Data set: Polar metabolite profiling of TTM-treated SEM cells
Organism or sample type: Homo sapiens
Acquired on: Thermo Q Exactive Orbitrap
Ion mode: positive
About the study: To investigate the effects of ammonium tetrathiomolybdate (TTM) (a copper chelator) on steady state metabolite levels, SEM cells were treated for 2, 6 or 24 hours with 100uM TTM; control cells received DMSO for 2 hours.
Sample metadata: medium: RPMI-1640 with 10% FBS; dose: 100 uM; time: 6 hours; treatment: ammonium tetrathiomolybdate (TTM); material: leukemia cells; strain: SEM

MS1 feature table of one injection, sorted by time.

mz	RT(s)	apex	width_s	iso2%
347.109	588	1.6e5	25	-
359.109	588	1.6e5	10	-
426.126	588	1.5e5	13	-
176.140	588	1.5e5	24	-
209.086	588	1.2e5	8	-
384.151	588	1.1e5	5	-
173.021	589	7.5e5	10	-
98.984	589	7.1e5	17	-
214.035	589	3.8e5	17	-
184.057	589	2.5e5	15	-
336.141	589	1.7e5	15	-
227.067	589	1.3e5	15	-
181.197	589	1.3e5	21	-
152.035	589	1.2e5	9	-
163.076	589	1.2e5	8	-
117.139	589	1.1e5	13	-
333.130	589	1.1e5	17	-
370.135	590	3.8e5	21	-
184.090	590	3.5e5	14	-
140.011	590	3.1e5	9	-
210.061	590	2.7e5	15	-
254.066	590	2.4e5	29	-
203.055	590	1.8e5	9	-
271.105	590	1.7e5	12	-
155.107	590	1.6e5	22	-
932.098	590	1.2e5	7	-
436.343	590	1.1e5	20	-
489.116	591	7.2e5	13	-
448.049	591	6.5e5	13	-
174.077	591	5.4e5	33	-
234.077	591	3.0e5	17	-
450.020	591	2.6e5	24	-
366.084	591	1.8e5	16	-
269.100	591	1.4e5	12	-
315.072	591	1.2e5	17	-
310.114	592	6.7e5	38	-
161.129	592	6.0e5	23	-
611.104	592	4.7e5	12	-
279.119	592	4.3e5	17	-
286.104	592	4.2e5	18	-
284.077	592	2.9e5	38	-
321.055	592	2.9e5	13	-
74.024	592	1.9e5	35	-
378.070	592	1.9e5	10	-
284.198	592	1.4e5	9	-
226.160	593	1.1e5	9	-
271.093	594	1.6e5	25	-
193.009	594	1.3e5	7	-
359.062	596	6.9e5	22	-
396.065	596	5.0e5	14	-
358.078	596	3.8e5	18	-
105.104	596	2.2e5	23	-
178.123	596	2.1e5	137	-
301.054	596	2.0e5	15	-
223.101	596	1.9e5	65	-
201.088	596	1.5e5	30	-
114.116	596	1.4e5	72	-
416.002	596	1.4e5	12	-
296.132	596	1.2e5	13	-
286.250	596	1.2e5	17	-
193.144	596	9.5e4	5	-
245.114	597	6.2e5	14	-
488.138	597	5.8e5	13	-
212.044	597	3.5e5	12	-
192.068	597	2.8e5	22	-
184.058	597	2.5e5	8	-
379.107	597	2.4e5	17	-
965.102	597	2.1e5	10	-
112.051	597	2.0e5	20	-
433.096	597	2.0e5	33	-
438.381	597	1.7e5	10	-
85.029	597	1.6e5	10	-
277.151	598	4.3e5	14	-
73.076	598	1.5e5	9	-
299.077	598	1.5e5	7	-
169.171	598	1.2e5	17	-
112.087	598	1.1e5	12	-
104.111	599	2.7e5	9	-
168.066	599	2.1e5	53	-
166.083	599	2.0e5	9	-
269.049	599	1.7e5	21	-
141.066	599	1.4e5	20	-
405.011	600	3.6e5	15	-
360.141	600	2.3e5	36	-
263.077	600	2.1e5	36	-
542.137	600	1.9e5	17	-
72.045	600	1.8e5	53	-
103.039	600	1.7e5	10	-
489.141	600	1.6e5	7	-
791.157	601	4.3e5	13	-
435.101	601	2.5e5	28	-
377.160	601	2.0e5	17	-
252.138	601	1.6e5	25	-
198.149	601	1.2e5	16	-
138.055	602	7.5e5	25	-
374.109	602	5.6e5	32	-
394.135	602	4.7e5	32	-
630.072	602	4.5e5	15	-
339.121	602	3.8e5	12	-
625.117	602	3.0e5	15	-
324.060	602	2.6e5	13	-
260.054	602	2.5e5	10	-
188.053	602	1.9e5	9	-
109.102	602	1.8e5	59	-
399.252	602	1.5e5	67	-
464.141	602	1.4e5	14	-
114.111	602	1.2e5	6	-
167.069	604	6.0e5	21	-
117.114	604	3.9e5	17	-
104.104	604	2.2e5	30	-
273.120	604	1.7e5	9	-
95.061	604	1.6e5	14	-
576.179	604	1.2e5	12	-
266.116	604	1.2e5	8	-
361.125	604	1.0e5	21	-
400.088	605	1.9e5	24	-
757.090	605	1.9e5	16	-
306.119	605	1.5e5	7	-
813.139	605	1.5e5	16	-
433.146	605	9.5e4	13	-
279.130	606	2.6e5	14	-
422.037	606	2.4e5	14	-
270.045	607	5.4e5	28	-
196.082	607	4.4e5	25	-
615.156	607	2.2e5	18	-
104.111	607	2.2e5	9	-
428.141	607	1.6e5	36	-
276.120	608	2.3e5	16	-
229.083	608	1.8e5	24	-
284.033	608	1.8e5	13	-
244.049	608	1.7e5	14	-
139.051	608	1.6e5	57	-
155.107	608	1.5e5	55	-
321.130	608	1.3e5	34	-
370.077	608	1.2e5	8	-
255.065	608	1.1e5	7	-
155.082	609	1.6e5	50	-
116.144	609	1.2e5	32	-
265.112	611	8.2e5	31	-
233.066	611	5.7e5	14	-
215.056	611	4.6e5	14	-
340.065	611	2.2e5	15	-
278.124	612	2.5e5	16	-
360.114	612	2.1e5	31	-
155.034	612	9.7e4	8	-
231.098	614	5.0e5	16	-
335.109	614	2.2e5	88	-
365.070	614	1.6e5	22	-
227.067	614	1.3e5	12	-
220.046	614	1.2e5	8	-
169.171	614	1.1e5	9	-
74.060	614	1.1e5	24	-
190.050	614	1.0e5	8	-
289.054	615	5.1e5	13	-
352.105	615	3.2e5	20	-
173.045	615	3.1e5	13	-
249.120	615	2.1e5	25	-
305.028	615	1.7e5	5	-
187.072	615	1.5e5	12	-
323.117	615	1.4e5	36	-
277.140	615	1.3e5	8	-
301.054	615	1.3e5	6	-
96.045	615	1.2e5	13	-
156.029	615	1.0e5	15	-
305.099	616	4.3e5	49	-
249.046	616	3.5e5	17	-
215.067	616	2.8e5	29	-
171.041	616	2.2e5	13	-
217.032	616	1.5e5	9	-
342.104	616	1.4e5	20	-
166.098	616	1.4e5	32	-
291.119	616	1.2e5	12	-
373.125	616	1.0e5	15	-
209.086	616	1.0e5	13	-
436.060	617	1.5e5	15	-
252.994	617	1.4e5	15	-
181.061	617	1.3e5	27	-
349.055	617	1.3e5	8	-
461.017	617	1.3e5	9	-
236.125	617	1.2e5	17	-
336.130	617	1.1e5	25	-
363.093	617	1.1e5	9	-
536.166	617	1.0e5	8	-
372.114	617	9.8e4	10	-
312.130	619	7.2e5	15	-
164.056	619	6.8e5	16	-
414.078	619	5.7e5	16	-
255.091	619	4.8e5	17	-
327.083	619	1.9e5	22	-
327.072	619	1.5e5	25	-
354.140	619	1.1e5	14	-
167.034	619	1.0e5	8	-
225.080	620	3.3e5	61	-
319.125	620	2.9e5	10	-
235.093	620	2.9e5	27	-
209.004	620	2.8e5	20	-
256.092	620	1.4e5	17	-
367.095	620	1.3e5	23	-
243.098	620	1.1e5	32	-
199.181	620	1.1e5	13	-
226.056	620	1.1e5	8	-
100.076	620	1.1e5	27	-
109.076	620	1.1e5	7	-
449.142	620	9.7e4	12	-
150.027	620	9.1e4	7	-
267.091	621	3.0e5	53	-
231.012	621	1.5e5	19	-
371.109	621	1.3e5	39	-
439.022	621	1.2e5	9	-
269.077	622	2.8e5	22	-
315.083	622	2.5e5	16	-
431.131	622	1.5e5	45	-
269.107	622	1.3e5	19	-
345.082	622	1.3e5	25	-
282.061	622	1.2e5	13	-
203.067	622	1.1e5	21	-
232.141	622	1.1e5	15	-
356.098	622	1.0e5	12	-
171.077	622	9.1e4	6	-
213.124	623	2.2e5	54	-
386.072	623	1.9e5	39	-
403.087	623	1.6e5	19	-
444.136	623	1.3e5	38	-
152.035	623	1.2e5	9	-
522.204	623	1.2e5	19	-
132.122	623	1.1e5	25	-
391.136	623	1.1e5	9	-
244.046	624	6.9e5	36	-
221.077	624	3.2e5	27	-
480.137	624	3.0e5	24	-
307.067	624	2.1e5	28	-
299.088	624	2.0e5	38	-
297.193	624	1.7e5	43	-
347.109	624	1.7e5	85	-
240.097	624	1.4e5	19	-
428.277	624	1.4e5	39	-
419.131	624	1.4e5	51	-
329.049	624	1.3e5	10	-
316.126	624	1.2e5	9	-
163.076	624	9.8e4	10	-
482.998	626	1.4e5	12	-
266.028	626	1.2e5	7	-
151.087	626	1.0e5	8	-
123.081	626	1.0e5	23	-
248.088	628	1.1e5	7	-
243.027	628	1.1e5	13	-
146.045	628	1.1e5	8	-
207.062	629	2.8e5	16	-
431.081	629	1.9e5	21	-
290.147	629	1.6e5	9	-
335.074	630	6.7e5	12	-
142.027	630	2.9e5	24	-
283.020	630	1.2e5	7	-
128.035	631	5.0e5	76	-
391.088	631	3.1e5	28	-
301.054	631	1.5e5	7	-
271.043	631	1.2e5	13	-
401.071	631	9.7e4	13	-
403.136	631	9.3e4	8	-
316.114	633	3.1e5	32	-
324.130	633	2.3e5	27	-
150.998	633	1.9e5	13	-
198.040	634	3.3e5	20	-
201.051	634	2.0e5	28	-
275.038	634	1.6e5	10	-
391.135	634	1.2e5	13	-
268.093	634	1.1e5	5	-
226.035	634	9.1e4	8	-
172.061	635	8.3e5	17	-
246.061	635	6.0e5	32	-
183.114	635	3.3e5	22	-
365.119	635	3.0e5	43	-
295.125	635	2.6e5	16	-
395.130	635	1.7e5	36	-
298.056	635	1.4e5	15	-
181.061	635	1.3e5	12	-
389.071	635	9.7e4	16	-
316.067	636	3.6e5	72	-
424.146	636	1.9e5	83	-
117.066	636	1.4e5	35	-
297.102	636	1.2e5	13	-
190.050	636	1.1e5	13	-
263.088	637	5.1e5	42	-
223.075	637	2.8e5	23	-
434.130	637	1.6e5	78	-
447.068	638	4.5e5	15	-
324.060	638	2.7e5	15	-
452.141	638	2.0e5	76	-
303.083	638	1.8e5	52	-
412.147	638	1.4e5	34	-
444.114	638	1.2e5	14	-
437.141	638	1.1e5	16	-
317.049	638	1.0e5	13	-
691.071	639	2.3e5	16	-
279.083	639	1.7e5	39	-
454.157	639	1.7e5	35	-
361.077	639	1.4e5	31	-
263.050	639	1.1e5	14	-
263.055	639	1.1e5	20	-
350.109	641	8.1e5	41	-
222.061	641	5.7e5	36	-
326.109	641	5.4e5	51	-
218.067	641	3.0e5	99	-
432.115	641	2.0e5	88	-
339.113	641	1.9e5	23	-
180.045	641	1.5e5	23	-
467.116	641	1.3e5	10	-
419.082	641	1.2e5	21	-
405.115	641	1.2e5	17	-
459.126	641	1.0e5	16	-
109.076	641	8.9e4	13	-
248.077	642	9.3e5	29	-
192.051	642	4.1e5	23	-
398.131	642	3.8e5	44	-
270.061	642	2.7e5	52	-
354.140	642	1.6e5	25	-
359.109	642	1.6e5	80	-
97.992	642	1.6e5	22	-
331.066	642	1.5e5	79	-
525.031	642	1.4e5	8	-
201.059	642	1.3e5	9	-
710.037	643	6.2e5	9	19
567.971	643	4.1e5	15	-
545.961	643	2.0e5	15	-
377.072	643	1.7e5	50	-
553.063	643	1.6e5	12	-
767.022	643	1.5e5	7	-
386.109	643	1.3e5	30	-
272.145	643	1.3e5	20	-
264.048	643	1.1e5	12	-
95.061	643	1.1e5	8	-
234.061	644	5.5e5	44	-
589.012	644	5.3e5	15	17
273.038	644	4.0e5	21	-
318.094	644	3.2e5	16	-
547.001	644	2.3e5	14	-
460.110	644	1.9e5	62	-
551.955	644	1.8e5	14	-
589.953	644	1.5e5	12	-
329.099	644	1.5e5	67	-
448.364	644	1.2e5	7	-
323.118	644	9.0e4	8	-
412.110	645	4.7e5	23	-
508.131	645	1.4e5	29	-
627.950	645	1.3e5	9	-
342.083	646	3.0e5	39	-
417.065	646	2.2e5	24	-
379.135	646	1.3e5	32	-
185.092	648	5.9e5	6	-
258.111	648	4.6e5	5	-
440.141	648	3.9e5	34	-
340.124	648	3.6e5	51	-
153.066	648	2.5e5	37	-
307.114	648	1.8e5	46	-
185.056	648	1.5e5	15	-
353.119	648	1.5e5	24	-
722.512	648	1.3e5	10	-
436.343	648	1.3e5	23	-
74.060	648	9.7e4	7	-
249.061	649	7.8e5	27	-
264.108	649	6.2e5	20	-
294.119	649	6.2e5	20	-
746.101	649	2.7e5	15	-
254.067	649	1.9e5	39	-
317.098	649	1.8e5	96	-
159.150	649	1.6e5	54	-
428.141	649	1.6e5	27	-
156.030	649	1.3e5	94	-
289.067	649	1.2e5	9	-
134.118	650	1.9e5	36	-
125.024	650	1.5e5	17	-
300.072	651	3.8e5	65	-
336.063	651	2.5e5	14	-
243.062	651	1.6e5	47	-
344.119	651	1.4e5	7	-
309.093	651	1.3e5	12	-
282.083	652	9.1e5	27	-
219.050	652	7.9e5	16	-
295.066	652	6.7e5	15	-
351.033	652	6.3e5	14	-
141.019	652	5.6e5	14	-
231.050	652	5.5e5	17	-
265.104	652	5.2e5	17	-
420.115	652	3.9e5	66	-
381.114	652	2.7e5	28	-
513.098	652	2.6e5	15	-
323.109	652	2.5e5	39	-
317.049	652	1.9e5	34	-
340.067	652	1.4e5	80	-
359.061	652	1.4e5	7	-
412.146	652	1.3e5	49	-
256.092	652	1.3e5	21	-
295.212	652	1.2e5	14	-
482.152	652	1.1e5	19	-
235.093	652	1.0e5	9	-
197.093	653	8.3e5	39	-
312.093	653	7.1e5	21	-
618.075	653	2.4e5	41	-
339.104	653	2.0e5	19	-
326.072	653	1.6e5	10	-
